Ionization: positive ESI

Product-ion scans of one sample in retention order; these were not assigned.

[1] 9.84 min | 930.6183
927.604/100 930.616/99 928.092/36 928.657/31 309.274/28 928.601/26 518.992/23 802.484/21 842.520/21 849.062/18 707.970/17 281.131/16 399.215/16 848.592/16 337.088/16 731.474/16 648.888/15 766.475/15 926.621/15 926.992/15 928.277/15 253.175/15 729.007/15 729.486/15 909.524/15 236.899/14 525.853/14 705.421/14 727.991/14 909.919/14 339.170/14 796.050/14 826.497/14 847.049/14 851.585/14 252.963/13

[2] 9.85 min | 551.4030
551.400/100 298.345/9 136.044/7 194.025/6 548.380/6 369.199/5 495.563/5 526.420/5 536.916/5 307.151/5 508.007/5 549.048/5 381.121/4 430.779/4 198.082/4 548.069/4 219.103/4 429.012/4 371.097/4 488.978/4 489.801/4 291.152/4 267.160/4 273.104/4 293.139/4 321.159/4 366.962/4 295.156/3 386.965/3 413.009/3 535.415/3 216.059/3 280.132/3 548.487/3 267.117/3 302.210/3

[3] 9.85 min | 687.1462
684.960/100 685.489/64 685.440/60 621.428/40 684.448/37 644.919/32 192.899/31 467.308/28 305.867/27 313.108/26 248.153/24 363.926/24 186.122/23 493.304/22 273.193/22 582.376/22 684.799/20 186.885/19 328.742/19 662.763/19 256.152/19 283.955/19 471.374/19 505.342/19 509.990/19 646.932/19

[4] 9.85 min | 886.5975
886.596/100 883.596/50 884.599/29 283.262/25 884.096/19 885.094/19 805.036/13 882.622/12 803.022/12 299.706/11 615.444/11 882.571/11 816.640/11 191.039/10 685.967/10 718.507/10 385.217/10 881.970/10 883.076/10 552.222/10 300.204/9 534.035/9 772.991/9 364.258/8 803.513/8 165.165/8 792.049/8 802.540/8 286.156/8 288.990/8 471.078/8 544.440/8 547.895/8 810.747/8 826.540/8 339.313/8

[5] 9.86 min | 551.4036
551.404/100 207.135/6 548.388/4 549.246/4 533.413/4 505.316/4 279.979/4 298.345/4 376.213/3 489.523/3 192.998/3 198.081/3 310.173/3 397.996/3 493.028/3 534.414/3 132.966/3 389.164/3 81.032/3 125.064/3 302.277/3 513.308/3 222.150/3 351.130/3 223.029/3 364.896/3 509.380/3 117.089/2 155.177/2 237.142/2 292.259/2 504.309/2 505.166/2 372.898/2 373.044/2 382.926/2

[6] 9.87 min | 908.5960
908.603/100 906.104/66 906.601/45 905.608/31 826.555/27 827.051/24 905.134/18 822.568/15 904.609/13 699.001/13 661.383/12 905.927/12 283.262/11 296.100/11 759.519/11 798.992/11 827.500/11 861.086/11 521.233/10 790.563/10 821.016/10 886.210/10 592.696/10 741.979/10 582.890/10 309.282/9 265.140/9 327.132/9 550.921/9 163.953/9 859.968/9 95.085/8 310.292/8 863.472/8 891.573/8 896.067/8

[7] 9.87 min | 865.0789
865.077/100 862.073/56 861.581/50 862.579/43 863.092/23 283.267/18 783.042/12 862.665/11 863.175/9 863.346/8 861.072/8 525.012/8 863.044/8 863.209/8 778.024/8 553.296/7 233.182/7 815.554/7 310.280/7 552.810/7 639.738/7 639.846/7 707.501/7 806.532/7 175.131/6 784.111/6 153.086/6 407.134/6 554.374/6 756.479/6 147.096/6 284.268/6 505.377/6 167.110/6 835.563/6 863.472/6

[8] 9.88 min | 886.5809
886.588/100 884.093/58 883.581/53 884.582/50 885.072/25 814.513/13 190.110/12 839.927/12 883.654/12 108.096/11 872.564/11 391.327/11 874.436/11 165.092/10 309.289/10 805.021/10 489.320/10 585.318/10 311.287/10 826.542/9 563.065/9 526.376/9 800.578/9 883.725/9 884.479/9 253.140/8 284.263/8 333.179/8 882.320/8 305.131/8 392.188/8 525.310/8 855.595/8 882.583/8 377.232/7 822.879/7

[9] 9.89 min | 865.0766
862.080/100 865.078/98 861.572/98 862.572/53 863.097/19 780.993/17 780.547/11 642.438/10 173.082/9 779.032/9 370.237/9 745.051/9 827.571/9 175.129/8 217.099/8 87.043/8 195.109/7 863.235/7 714.100/7 166.125/7 221.076/7 412.209/7 589.859/7 340.138/6 776.482/6 784.058/6 189.089/6 861.810/6

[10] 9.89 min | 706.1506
706.153/100 703.016/43 704.499/25 703.500/23 438.297/20 570.696/16 704.020/15 702.483/13 703.942/13 207.096/11 273.185/11 293.193/11 368.215/11 573.377/11 612.412/11 190.901/10 255.164/10 702.208/10 703.878/10 571.055/10 665.409/10 272.189/9 669.445/9 428.335/9

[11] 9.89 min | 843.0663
839.564/100 840.569/84 843.074/77 840.065/55 840.917/39 309.280/39 758.995/38 841.071/34 283.260/34 839.034/30 409.175/29 758.518/28 805.531/25 776.325/24 583.882/24 816.944/22 839.793/21 307.063/20 705.798/20 756.975/20 763.511/20 839.940/20 841.406/20 467.322/19 522.015/19 822.961/19 793.987/18 841.500/18 670.956/17 840.686/17 284.272/17 439.797/17 551.414/17 706.210/17 312.268/16 628.763/16

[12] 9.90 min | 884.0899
884.087/100 881.621/20 880.592/13 743.470/12 881.084/12 882.558/12 217.104/11 310.304/11 880.542/9 801.982/9 805.039/9 882.119/9 709.494/9 283.259/8 325.221/8 881.224/8 264.179/8 799.034/7 881.701/7 455.286/7 796.035/7 296.187/7 621.903/7 623.437/7 668.294/7 870.207/7 396.252/6 603.371/6 770.010/6 781.117/6 782.041/6 798.510/6 849.067/6 713.095/6 841.745/6

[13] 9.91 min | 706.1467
706.148/100 702.998/33 703.494/24 704.498/19 702.502/18 108.087/13 661.765/10 704.006/8 493.987/8 702.781/8 247.914/8 233.173/7 341.225/7 570.714/7 185.124/7 422.294/7 91.035/6 600.394/6 632.440/6 378.839/6 703.224/6 87.045/6 545.845/6 592.367/6 704.167/6 686.795/5 261.129/5 543.142/5 467.278/5

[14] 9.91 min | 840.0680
840.059/100 283.265/35 837.567/28 837.056/26 759.001/26 836.064/25 837.499/23 836.545/22 838.080/22 757.016/17 728.502/17 837.306/16 307.171/15 814.542/15 754.522/15 827.984/15 309.285/14 606.419/14 734.490/13 337.202/13 730.467/13 789.499/13 177.101/13 817.575/13 826.703/13 838.565/13 305.874/12 503.405/12 836.849/12 315.142/12 323.145/12 773.509/12 804.019/12 277.150/11 838.212/11

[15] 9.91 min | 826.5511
826.552/100 309.270/30 825.045/25 823.231/19 822.564/18 823.560/17 822.242/16 824.574/12 824.048/12 816.073/11 822.510/11 824.522/11 814.743/10 165.119/10 771.270/9 777.876/9 823.091/9 822.904/9 806.361/8 790.507/8 85.062/7 797.041/7 199.097/7 330.726/7 683.932/7 823.177/7 518.899/7 682.438/7 737.512/7 747.515/7 758.006/7 820.592/7 283.262/7 824.407/7 90.979/6 329.167/6

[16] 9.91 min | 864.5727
862.073/100 861.570/78 864.573/62 862.589/60 863.068/30 862.146/14 782.531/14 827.059/13 283.267/13 293.692/12 364.248/11 689.096/11 230.071/11 832.570/11 779.539/10 360.240/10 375.201/9 806.494/9 860.589/9 307.154/9 779.021/9 795.243/9 795.544/8 795.993/8 827.976/8 309.281/8 861.227/8 494.971/8 697.973/8 778.530/8 782.034/8 840.877/8 842.584/8 171.046/7 310.267/7 783.049/7

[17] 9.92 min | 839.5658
839.566/100 837.091/26 837.593/25 835.564/20 283.260/14 807.546/13 135.082/12 309.285/12 173.077/12 837.769/12 837.375/10 309.266/10 836.528/9 761.026/9 836.578/9 186.123/8 389.228/8 838.043/8 671.428/8 739.015/8 164.982/8 746.479/8 770.030/7 309.311/7 430.270/7 564.376/7 468.311/7 591.789/7 835.210/7

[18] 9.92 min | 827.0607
827.058/100 824.544/30 309.276/27 825.539/23 823.802/22 825.054/17 741.526/13 573.390/13 119.093/12 295.070/12 789.197/11 824.045/11 511.241/10 560.980/10 823.889/10 799.183/10 824.208/10 199.093/9 817.514/9 693.971/9 823.074/9 259.169/8 474.361/8 739.037/8 781.548/8 423.329/8 705.797/8 410.265/8 726.152/8 115.965/7 786.553/7 823.247/7 741.465/7 823.612/7

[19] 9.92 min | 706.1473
706.144/100 702.501/70 703.513/43 703.014/39 702.973/24 612.415/22 703.472/21 87.040/20 704.481/19 704.524/17 117.091/15 704.268/14 233.174/14 417.288/14 152.076/11 551.703/11 512.684/10 660.941/10 662.048/10 179.106/9 263.054/9 438.295/9 656.633/9 701.985/9

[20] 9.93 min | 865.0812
862.076/100 861.581/66 862.580/55 865.079/48 863.070/16 782.530/13 783.035/13 860.601/10 863.159/9 862.501/9 863.550/7 840.052/7 861.673/7 780.492/6 309.272/5 123.089/5 124.087/5 535.322/5 768.028/5 773.735/5 862.719/5 848.544/5 503.005/5 783.533/5 370.752/4 561.368/4 708.668/4 377.168/4 89.061/4 499.163/4 188.101/4 296.126/4 307.953/4 719.487/4 827.535/4 447.294/4

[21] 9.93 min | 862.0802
862.076/100 858.572/21 859.568/20 782.526/18 859.086/15 860.088/14 860.574/13 859.220/12 783.041/10 858.102/10 860.527/9 859.041/9 283.258/7 827.085/7 780.511/7 826.560/6 561.737/6 796.041/6 841.057/6 859.883/6 616.430/6 780.199/6 570.713/6 323.280/6 686.481/6 830.587/6 284.263/5 473.989/5 773.607/5 829.540/5 805.034/5 843.229/5 858.917/5 234.157/5 527.288/5

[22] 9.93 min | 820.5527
818.053/100 817.549/96 820.545/66 818.553/57 283.258/12 734.509/10 736.988/10 117.092/9 817.969/9 739.000/7 185.132/7 309.272/6 781.152/6 207.024/6 815.228/6 601.276/6 797.534/6 132.990/5 741.494/5 795.603/5 816.895/5 706.508/5 817.804/5 199.081/5 432.384/5 816.535/5 678.318/4 685.480/4

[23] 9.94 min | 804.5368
804.537/100 801.047/19 803.018/18 309.283/15 802.526/11 801.655/11 283.264/10 802.569/10 801.993/9 209.114/8 801.531/8 663.477/8 670.436/7 293.908/7 363.244/7 139.074/6 774.006/6 300.910/6 387.198/6 802.065/6 247.172/5 266.819/5 743.512/5 757.543/5 794.233/5 800.559/5 486.438/5 578.905/5 132.993/5 310.847/5 474.819/5 659.905/5 718.984/5 757.748/5 802.652/5 353.082/5

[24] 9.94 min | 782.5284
782.524/100 780.502/21 779.541/17 779.041/14 780.055/12 413.097/10 780.559/9 310.281/9 129.989/8 291.275/8 707.129/8 780.681/8 243.184/8 357.894/8 285.978/8 670.962/8 774.492/8 778.871/8 132.989/7 143.033/7 182.134/7 115.071/7 440.963/7 527.362/7 151.068/7 202.971/7 355.220/7 173.073/6 525.214/6 89.060/6 512.002/6

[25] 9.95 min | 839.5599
839.560/100 837.554/16 283.267/14 838.040/11 836.573/9 835.628/9 836.066/9 760.501/8 835.565/8 309.281/7 805.048/7 117.090/7 804.543/6 678.165/6 702.482/5 835.519/5 294.211/5 787.203/5 835.880/5 836.149/5 836.853/5 197.088/5 724.496/5 837.377/5 779.871/5 835.977/5 399.227/5 837.068/5 772.543/4

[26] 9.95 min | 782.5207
782.532/100 781.012/27 780.508/19 778.459/11 779.497/11 770.254/11 779.540/10 311.296/9 780.031/9 779.448/7 770.388/7 708.145/7 738.755/7 778.530/7 780.174/7 210.123/6 780.759/6 582.089/6 740.036/6 780.846/6 612.409/6 752.001/6 140.976/6 179.116/6 411.232/6 727.010/6 780.629/6 779.707/6 308.288/5 309.296/5 217.013/5 603.347/5 673.431/5

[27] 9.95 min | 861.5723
861.577/100 777.526/19 826.558/15 858.913/13 493.662/11 783.034/11 859.080/11 780.510/10 774.520/9 857.574/8 416.278/8 859.559/8 858.564/8 857.976/7 818.545/7 858.035/7 859.655/7 842.067/7 108.089/7 137.134/6 309.277/6 623.304/6 233.001/6 283.114/6 445.294/6 782.593/6 217.108/6 629.089/6 734.444/6 782.507/6 859.596/6 553.387/6 776.065/6 553.979/5 699.317/5 832.102/5

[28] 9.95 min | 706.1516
706.149/100 703.010/49 702.513/35 703.486/23 702.451/13 704.577/12 409.269/12 278.934/10 702.615/10 704.486/10 296.729/9 697.831/9 249.132/9 704.531/9 341.217/9 690.077/9 291.195/8 704.161/8 258.892/8 322.219/8 175.134/8 503.317/8 702.723/7

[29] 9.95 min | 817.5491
817.541/100 815.066/11 309.280/10 815.535/10 815.587/7 380.751/6 814.067/5 738.501/5 668.990/5 815.792/4 814.579/4 247.830/4 782.527/4 783.033/4 784.028/4 790.937/4 438.797/4 796.908/4 429.282/4 380.254/4 808.030/4 813.547/4 783.949/3 194.094/3 495.824/3 646.621/3 736.489/3 606.966/3 612.385/3 806.499/3

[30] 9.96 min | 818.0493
818.050/100 309.281/25 815.059/10 738.507/9 816.069/8 814.086/7 815.551/7 782.531/7 814.611/7 283.262/6 760.517/5 706.149/5 816.518/5 123.125/5 350.221/5 816.384/5 788.049/5 815.243/5 692.988/5 99.081/4 678.454/4 762.527/4 87.055/4 371.235/4 583.871/4 798.535/4 267.182/4 537.336/4 786.563/4
